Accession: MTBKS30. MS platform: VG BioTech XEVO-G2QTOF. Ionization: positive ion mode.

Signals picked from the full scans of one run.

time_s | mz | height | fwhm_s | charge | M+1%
83 | 206.140 | 1.3e2 | 3 | - | -
83 | 124.040 | 1.2e2 | 7 | - | -
83 | 323.981 | 1.2e2 | 8 | - | -
83 | 144.105 | 1.3e2 | 5 | - | -
84 | 310.083 | 3.6e2 | 3 | - | -
84 | 162.020 | 2.5e2 | 5 | - | -
84 | 233.063 | 2.4e2 | 9 | - | -
84 | 233.056 | 1.8e2 | 7 | - | -
84 | 168.063 | 1.8e2 | 6 | - | -
84 | 307.079 | 3.3e2 | 5 | - | -
84 | 117.053 | 1.5e2 | 3 | - | -
84 | 172.975 | 1.1e2 | 4 | - | -
85 | 291.951 | 3.4e2 | 2 | - | -
85 | 381.089 | 2.3e2 | 8 | - | -
85 | 352.044 | 1.5e2 | 5 | - | -
85 | 309.168 | 1.3e2 | 4 | - | -
85 | 166.085 | 1.2e2 | 5 | - | -
85 | 160.105 | 2.4e2 | 4 | - | -
85 | 145.051 | 2.3e2 | 8 | - | -
85 | 233.977 | 1.5e2 | 4 | - | -
85 | 130.054 | 1.4e2 | 6 | - | -
86 | 275.053 | 3.6e2 | 3 | - | -
86 | 382.167 | 2.4e2 | 5 | - | -
86 | 102.052 | 1.4e2 | 5 | - | -
86 | 228.127 | 1.2e2 | 6 | - | -
86 | 154.086 | 3.8e2 | 5 | - | -
86 | 347.145 | 2.9e2 | 5 | - | -
86 | 247.094 | 2.2e2 | 4 | - | -
86 | 277.068 | 2.2e2 | 5 | - | -
86 | 181.053 | 1.8e2 | 5 | - | -
86 | 116.070 | 1.7e2 | 14 | - | -
86 | 140.005 | 1.6e2 | 5 | - | -
86 | 465.209 | 1.4e2 | 9 | - | -
87 | 337.090 | 4.9e2 | 7 | - | -
87 | 101.059 | 1.8e2 | 6 | - | -
87 | 233.984 | 1.8e2 | 7 | - | -
87 | 407.027 | 1.2e2 | 9 | - | -
87 | 198.147 | 5.6e2 | 4 | - | -
87 | 137.060 | 3.4e2 | 8 | - | -
87 | 381.083 | 2.3e2 | 6 | - | -
87 | 181.048 | 2.0e2 | 6 | - | -
88 | 148.061 | 1.9e2 | 9 | - | -
88 | 275.050 | 1.5e2 | 2 | - | -
88 | 174.114 | 3.0e2 | 7 | - | -
88 | 305.062 | 2.6e2 | 2 | - | -
88 | 382.019 | 2.4e2 | 8 | - | -
88 | 85.028 | 1.5e2 | 20 | - | -
88 | 266.126 | 1.4e2 | 5 | - | -
88 | 143.028 | 1.3e2 | 4 | - | -
89 | 174.111 | 2.9e2 | 5 | - | -
89 | 198.151 | 2.8e2 | 5 | - | -
89 | 170.080 | 2.3e2 | 3 | - | -
89 | 189.045 | 1.4e2 | 6 | - | -
89 | 111.007 | 6.5e2 | 6 | - | -
89 | 393.985 | 5.3e2 | 5 | - | -
89 | 337.098 | 3.2e2 | 4 | - | -
89 | 300.147 | 1.6e2 | 4 | - | -
89 | 500.086 | 1.5e2 | 4 | - | -
91 | 147.027 | 4.2e2 | 11 | - | -
91 | 263.955 | 2.4e2 | 15 | - | -
91 | 277.071 | 1.9e2 | 5 | - | -
91 | 291.952 | 4.5e2 | 5 | - | -
91 | 437.973 | 3.9e2 | 5 | - | -
91 | 230.991 | 3.5e2 | 8 | - | -
91 | 664.117 | 1.7e2 | 7 | - | -
92 | 282.120 | 3.0e2 | 5 | - | -
92 | 189.092 | 2.2e2 | 2 | - | -
92 | 174.054 | 1.7e2 | 6 | - | -
92 | 291.940 | 1.5e2 | 5 | - | -
92 | 426.016 | 1.2e2 | 6 | - | -
92 | 524.050 | 1.2e2 | 4 | - | -
92 | 186.955 | 1.2e2 | 4 | - | -
92 | 151.032 | 1.2e2 | 7 | - | -
92 | 287.977 | 1.7e2 | 2 | - | -
92 | 201.954 | 4.8e2 | 4 | - | -
92 | 230.139 | 3.8e2 | 7 | - | -
92 | 170.081 | 3.4e2 | 6 | - | -
92 | 176.128 | 2.9e2 | 10 | 1 | 20
92 | 206.012 | 1.8e2 | 7 | - | -
92 | 146.164 | 1.3e2 | 15 | - | -
93 | 332.139 | 2.6e2 | 2 | - | -
93 | 288.157 | 1.7e2 | 1 | - | -
93 | 277.034 | 1.5e2 | 1 | - | -
93 | 264.109 | 6.5e2 | 3 | - | -
93 | 142.087 | 3.3e2 | 7 | - | -
93 | 184.059 | 2.3e2 | 6 | - | -
93 | 130.047 | 2.2e2 | 2 | - | -
93 | 230.989 | 3.0e2 | 2 | - | -
93 | 178.084 | 1.8e2 | 2 | - | -
93 | 152.068 | 1.7e2 | 5 | - | -
93 | 322.153 | 1.5e2 | 2 | - | -
93 | 241.154 | 6.0e2 | 7 | - | -
93 | 102.056 | 2.7e2 | 2 | - | -
93 | 223.066 | 1.4e2 | 1 | - | -
93 | 143.123 | 1.2e2 | 2 | - | -
93 | 276.107 | 1.2e2 | 2 | - | -
94 | 211.066 | 2.2e2 | 2 | - | -
94 | 381.088 | 2.2e2 | 3 | - | -
94 | 172.099 | 1.3e2 | 2 | - | -
94 | 146.082 | 4.4e2 | 7 | - | -
94 | 288.143 | 3.6e2 | 5 | 1 | 16
94 | 206.105 | 2.0e2 | 3 | - | -
94 | 154.048 | 1.8e2 | 2 | - | -
95 | 85.029 | 1.9e2 | 3 | - | -
95 | 186.956 | 1.5e2 | 2 | - | -
95 | 202.951 | 3.0e2 | 1 | - | -
95 | 206.101 | 2.2e2 | 7 | - | -
95 | 382.021 | 1.3e2 | 2 | - | -
96 | 130.050 | 3.4e2 | 9 | - | -
96 | 211.067 | 2.8e2 | 1 | - | -
96 | 333.063 | 2.3e2 | 3 | - | -
96 | 333.136 | 1.9e2 | 3 | - | -
96 | 123.055 | 1.5e2 | 6 | - | -
96 | 256.129 | 4.1e2 | 4 | - | -
96 | 142.084 | 3.6e2 | 8 | - | -
96 | 110.009 | 2.3e2 | 7 | - | -
96 | 198.155 | 1.7e2 | 4 | - | -
96 | 146.130 | 1.2e2 | 4 | - | -
96 | 346.131 | 3.2e2 | 3 | - | -
96 | 143.128 | 1.2e2 | 4 | - | -
97 | 148.057 | 3.2e2 | 3 | - | -
97 | 230.137 | 2.3e2 | 5 | - | -
97 | 157.009 | 1.8e2 | 4 | - | -
97 | 228.124 | 1.6e2 | 2 | - | -
97 | 200.128 | 1.4e2 | 3 | - | -
97 | 113.964 | 2.1e2 | 1 | - | -
97 | 228.967 | 1.4e2 | 2 | - | -
97 | 346.124 | 3.3e2 | 2 | - | -
97 | 174.109 | 2.4e2 | 2 | - | -
97 | 189.038 | 1.3e2 | 4 | - | -
98 | 139.004 | 3.5e2 | 6 | - | -
98 | 189.096 | 2.3e2 | 2 | - | -
98 | 178.087 | 2.2e2 | 4 | - | -
98 | 116.069 | 1.4e2 | 4 | - | -
98 | 232.153 | 6.0e2 | 7 | - | -
98 | 211.062 | 2.5e2 | 6 | - | -
98 | 160.102 | 2.2e2 | 3 | - | -
98 | 333.145 | 1.8e2 | 2 | - | -
98 | 189.091 | 1.6e2 | 3 | - | -
98 | 223.066 | 1.7e2 | 4 | - | -
100 | 206.007 | 1.2e2 | 3 | - | -
100 | 159.968 | 1.2e2 | 9 | - | -
101 | 277.082 | 1.6e2 | 3 | - | -
101 | 158.116 | 1.4e2 | 7 | - | -
101 | 113.059 | 1.2e2 | 4 | - | -
101 | 270.136 | 2.2e2 | 4 | - | -
101 | 278.116 | 1.7e2 | 2 | - | -
101 | 143.960 | 1.2e2 | 3 | - | -
101 | 270.131 | 2.2e2 | 4 | - | -
101 | 307.085 | 2.0e2 | 5 | - | -
101 | 147.028 | 1.8e2 | 5 | - | -
102 | 145.051 | 2.4e2 | 1 | - | -
102 | 151.038 | 1.7e2 | 6 | - | -
102 | 169.975 | 1.2e2 | 3 | - | -
102 | 135.945 | 1.4e2 | 4 | - | -
102 | 157.015 | 1.5e2 | 5 | - | -
102 | 116.072 | 1.5e2 | 14 | - | -
102 | 242.167 | 1.2e2 | 8 | - | -
102 | 230.134 | 1.2e2 | 3 | - | -
103 | 239.110 | 2.0e2 | 3 | - | -
103 | 147.927 | 1.3e2 | 3 | - | -
103 | 151.035 | 1.2e2 | 4 | - | -
103 | 292.021 | 3.6e2 | 6 | - | -
103 | 174.113 | 2.7e2 | 5 | - | -
103 | 381.077 | 2.0e2 | 11 | - | -
103 | 85.029 | 2.0e2 | 3 | - | -
103 | 111.008 | 1.5e2 | 5 | - | -
103 | 246.094 | 1.2e2 | 3 | - | -
104 | 130.051 | 3.6e2 | 9 | - | -
104 | 275.990 | 1.2e2 | 5 | - | -
104 | 145.050 | 3.4e2 | 3 | - | -
104 | 163.058 | 3.1e2 | 7 | - | -
104 | 151.557 | 2.0e2 | 4 | - | -
104 | 330.120 | 1.8e2 | 2 | - | -
105 | 278.125 | 3.1e2 | 5 | - | -
105 | 321.103 | 1.9e2 | 9 | - | -
105 | 113.964 | 1.6e2 | 10 | - | -
105 | 149.930 | 1.4e2 | 8 | - | -
105 | 228.120 | 6.7e2 | 6 | - | -
105 | 165.055 | 4.1e2 | 3 | - | -
105 | 127.038 | 4.0e2 | 9 | - | -
105 | 321.095 | 3.6e2 | 8 | - | -
105 | 203.082 | 3.5e2 | 6 | - | -
105 | 230.161 | 2.9e2 | 10 | - | -
105 | 320.134 | 1.5e2 | 6 | - | -
106 | 170.050 | 3.6e2 | 8 | - | -
106 | 101.023 | 3.4e2 | 6 | - | -
106 | 242.156 | 3.4e2 | 13 | - | -
106 | 308.095 | 2.8e2 | 12 | - | -
106 | 319.081 | 2.1e2 | 11 | - | -
106 | 142.053 | 1.6e2 | 8 | - | -
109 | 308.085 | 4.0e2 | 13 | - | -
109 | 93.069 | 3.6e2 | 4 | - | -
109 | 170.082 | 3.0e2 | 4 | - | -
109 | 130.085 | 3.0e2 | 5 | - | -
109 | 184.133 | 2.4e2 | 6 | - | -
109 | 188.055 | 2.1e2 | 8 | - | -
109 | 126.090 | 1.6e2 | 6 | - | -
110 | 499.193 | 2.4e2 | 8 | - | -
110 | 141.962 | 2.1e2 | 13 | - | -
